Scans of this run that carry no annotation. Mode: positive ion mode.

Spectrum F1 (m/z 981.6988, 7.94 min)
- large: 787.665	981.693
- medium: 184.074

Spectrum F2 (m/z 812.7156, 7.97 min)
- large: 632.622	794.673
- medium: 264.269	265.272	266.276	613.609	614.613	630.616	631.620	650.634

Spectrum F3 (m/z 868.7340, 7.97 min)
- large: 792.668	868.729
- medium: 59.063	630.616	810.678
- small: 264.269	612.604	648.628

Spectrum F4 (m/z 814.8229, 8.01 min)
- large: 184.073	264.268	616.599	634.609	796.659
- medium: 185.076	252.269	370.368	604.601	618.616	652.623	812.068
- small: 282.279

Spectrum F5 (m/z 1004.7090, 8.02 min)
- large: 195.036	792.670	1004.705
- medium: 630.619	810.677
- small: 264.266	612.603	648.620

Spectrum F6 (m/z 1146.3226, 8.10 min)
- large: 1146.320
- medium: 355.072	371.103	429.095	445.121	503.106	1111.269
- small: 221.083	223.066	267.001	281.052	295.108	297.078	299.057	341.020	371.130	415.036	416.219	519.139	577.143	780.594	824.163	835.653	839.673	1095.282	1111.310	1111.326	1142.623

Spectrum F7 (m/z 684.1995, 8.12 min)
- large: 429.087	684.201
- medium: 221.084	341.017	355.070
- small: 147.064	207.032	266.999	281.051	359.021	400.979	475.001	489.047

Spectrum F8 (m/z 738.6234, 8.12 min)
- large: 465.356	549.478	738.617
- medium: 439.344	467.370	493.382
- small: 339.298	465.396	493.405	495.382	580.516	623.504	703.567	721.598

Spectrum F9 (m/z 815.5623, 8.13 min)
- large: 184.073	780.668	797.669
- medium: 125.000	185.076	264.269	617.604	618.617	635.616	653.645	798.680	813.084

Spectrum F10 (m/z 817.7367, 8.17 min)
- large: 184.074	185.076	637.630	655.641
- medium: 636.625	654.637	782.675	800.680	815.026
- small: 125.000	186.078	619.617

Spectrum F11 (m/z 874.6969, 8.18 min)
- large: 689.638	816.643
- medium: 184.074

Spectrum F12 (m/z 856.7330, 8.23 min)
- large: 780.670	838.704	856.733
- medium: 618.617	658.640	676.650	798.684
- small: 59.063	264.269	395.352	600.606	636.628	646.642	656.634	657.634	659.595	675.646	694.663

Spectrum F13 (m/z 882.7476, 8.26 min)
- large: 882.742
- medium: 264.267	618.614	630.611	632.630	644.628	648.621	806.684	810.678
- small: 59.062	247.240	252.266	262.249	282.278	366.358	366.379	384.383	421.377	584.608	600.595	602.608	602.630	626.622	628.618	685.600	822.712	824.688	824.720

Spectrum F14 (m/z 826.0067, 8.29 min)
- large: 645.631	807.688
- medium: 262.252	263.257	627.625	644.632
- small: 663.646

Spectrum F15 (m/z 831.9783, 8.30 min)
- large: 633.626	651.636	813.687
- medium: 264.268	265.272	631.618	632.622	649.627	650.632
- small: 266.274	811.679

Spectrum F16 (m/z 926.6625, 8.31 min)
- large: 508.364	868.673	926.657
- medium: 448.344	866.635
- small: 184.073	628.405	732.553

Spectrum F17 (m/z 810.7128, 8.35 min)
- large: 264.269	630.616	648.627
- medium: 252.268	384.383	618.616	632.631	792.666
- small: 282.279	808.076

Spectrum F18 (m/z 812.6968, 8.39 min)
- large: 264.268	614.618	632.627	794.678
- medium: 252.269	282.279	368.388	602.620	616.635	650.639	795.868	796.288	796.529	796.748	796.959	812.689
- small: 792.138

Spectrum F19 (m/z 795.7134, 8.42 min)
- large: 264.269	265.273	615.625	617.639	633.635
- medium: 252.269	253.272	282.280	283.283	603.626	614.621	632.630	793.134
- small: 368.389	369.393	616.637

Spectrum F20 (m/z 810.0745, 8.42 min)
- large: 264.270	265.274	282.281	390.273	419.350	421.365	520.452	617.641	618.612	630.607	630.623	633.632	669.606	792.671	795.689
- medium: 184.074	252.270	392.298	548.474	614.618	615.600	626.589	630.645	632.639	648.639	750.566	791.660	792.646

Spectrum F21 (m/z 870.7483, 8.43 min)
- large: 632.632	794.684	870.743
- medium: 59.064	264.270	812.695
- small: 614.621	650.642	867.961

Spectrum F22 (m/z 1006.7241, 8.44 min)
- large: 195.036	794.685	1006.722
- medium: 632.630	812.696
- small: 116.969	264.270	614.620	650.637

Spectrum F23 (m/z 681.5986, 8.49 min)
- large: 410.333	681.589
- medium: 381.298	382.301	409.329	548.473	576.504	663.647
- small: 59.062	264.268	265.267	341.305	436.348	547.469	575.501	604.540	645.632	664.449	664.554

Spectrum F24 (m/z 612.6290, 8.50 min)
- large: 264.265	313.271	550.629	577.516
- medium: 298.339	339.292	550.670	577.547	579.528	612.627
- small: 595.562

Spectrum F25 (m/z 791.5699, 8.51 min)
- large: 195.036	791.579
- medium: 184.073	606.549
- small: 116.968

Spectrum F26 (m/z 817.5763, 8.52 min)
- large: 184.074	185.077
- medium: 186.078	635.650	636.652	637.657	653.658	654.664	655.668	799.693	815.080
- small: 125.000

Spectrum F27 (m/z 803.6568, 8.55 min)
- large: 662.613
- medium: 184.073	661.611

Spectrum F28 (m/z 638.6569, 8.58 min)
- large: 59.063	638.659
- medium: 339.289	341.307	523.471	580.592	603.523	620.612
- small: 263.240	264.263	265.251	283.264	311.278	337.271	580.631	602.578	603.558

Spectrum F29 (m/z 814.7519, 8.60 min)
- large: 634.647	652.657
- medium: 184.075	284.297	616.639	796.695
- small: 368.390

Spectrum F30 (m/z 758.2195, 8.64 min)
- large: 758.219
- medium: 281.053	341.018	355.071	429.091	503.104
- small: 147.065	184.073	207.031	221.084	267.000	295.103	299.063	326.967	339.290	367.320	415.034	420.320	460.951	503.140	617.587	725.175	741.192	755.822

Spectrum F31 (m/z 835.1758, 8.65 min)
- large: 835.171
- small: 184.072	535.403	563.466	575.495	614.622	615.642	632.622	632.646	634.633	652.605	776.570	776.606	776.651	777.648	799.671	800.670	805.636	816.682	817.697	823.681	824.615	824.675	825.619	825.682	830.647	831.694	832.484

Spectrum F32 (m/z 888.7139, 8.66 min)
- large: 703.658	830.661
- medium: 184.073

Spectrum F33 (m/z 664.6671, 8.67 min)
- large: 646.647	664.667
- medium: 59.063	264.267	628.636	629.531	647.559
- small: 278.286	282.276	341.307	549.489	606.604	646.610

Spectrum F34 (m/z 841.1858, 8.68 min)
- large: 184.074	815.699	837.678	841.180
- medium: 654.616	660.658	678.669	778.608	781.631	807.588
- small: 264.269	646.658	657.638	838.679

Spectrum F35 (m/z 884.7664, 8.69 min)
- large: 808.695	884.763
- medium: 423.384	646.646	687.625	826.713
- small: 59.063	264.267	339.287	628.637	664.662	689.639	690.654	704.681	705.637	824.581	825.575	826.659	866.674	866.736	867.707

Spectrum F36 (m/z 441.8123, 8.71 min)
- large: 321.210
- medium: 163.016	293.178	339.212	339.226	379.289
- small: 86.099	367.375

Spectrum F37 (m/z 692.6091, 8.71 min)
- large: 341.306	391.324	577.519	657.583	675.586	692.616
- medium: 313.275	317.285	337.275	395.353	419.359	633.547
- small: 184.072	299.268	393.340	675.509

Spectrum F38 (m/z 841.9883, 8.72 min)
- large: 184.074	816.701	837.678	838.682	839.694
- medium: 661.664	679.678	778.606	779.611	780.628	782.630	808.586	815.697	817.710	823.718
- small: 807.588

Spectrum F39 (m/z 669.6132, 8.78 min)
- large: 59.063	651.648	669.614
- medium: 395.314	550.495
- small: 264.266	282.286	311.283	369.296	384.325	396.324	397.335	398.342	410.337	549.476	550.466	564.511	634.580

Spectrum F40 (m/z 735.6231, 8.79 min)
- large: 184.073	735.621
- medium: 59.063	185.074	282.282	339.290	718.532
- small: 610.267	618.609	618.635	620.561	636.609	718.567	733.320

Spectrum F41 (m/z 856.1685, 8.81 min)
- large: 184.074	838.713	844.677	845.681	856.175
- medium: 658.648	676.661	683.596	684.603	807.591	808.591

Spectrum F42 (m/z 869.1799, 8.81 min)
- large: 184.074	685.600	809.593	844.679	845.680	866.657	867.660	869.175
- medium: 146.983	662.622	663.620	683.596	684.600	709.603	710.619	807.585	808.592	810.591	833.603	834.604

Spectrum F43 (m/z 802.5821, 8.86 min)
- large: 184.073	341.305	359.314	427.251	661.610
- medium: 483.386	622.612	640.625	687.628	784.659	785.564
- small: 267.270

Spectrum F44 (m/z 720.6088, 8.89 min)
- large: 421.331	601.515	720.603
- medium: 423.347	605.548
- small: 184.073	265.253	579.533	647.532	647.569	703.597	703.630

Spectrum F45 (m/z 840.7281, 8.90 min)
- large: 660.663	822.716	840.721
- medium: 264.268	642.652	678.674

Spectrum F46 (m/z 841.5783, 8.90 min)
- large: 647.554	661.665	823.720	841.582
- medium: 184.073	217.018	264.268	265.272	643.654	660.661	679.678

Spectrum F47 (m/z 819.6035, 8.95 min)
- large: 195.036
- medium: 184.074	819.607
- small: 116.968

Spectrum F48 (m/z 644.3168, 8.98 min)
- large: 608.568	609.570
- medium: 341.306	342.309	343.312
- small: 607.565

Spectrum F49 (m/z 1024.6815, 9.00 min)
- large: 689.640	830.661	1024.685
- medium: 195.036
- small: 989.812

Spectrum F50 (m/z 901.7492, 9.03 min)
- large: 686.677	704.692	866.740	884.751	901.755
- medium: 320.331	716.662	843.735
- small: 674.678

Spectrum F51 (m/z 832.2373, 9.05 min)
- large: 690.646	691.650	832.238
- medium: 355.071	689.637
- small: 184.075	281.051

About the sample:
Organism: Mus musculus
Time: 36 weeks of age
Genotype: ob/+ heterozygote
Strain: BTBR
Material: sciatic nerve
Treatment: control diet
Method: QTOF positive mode
Data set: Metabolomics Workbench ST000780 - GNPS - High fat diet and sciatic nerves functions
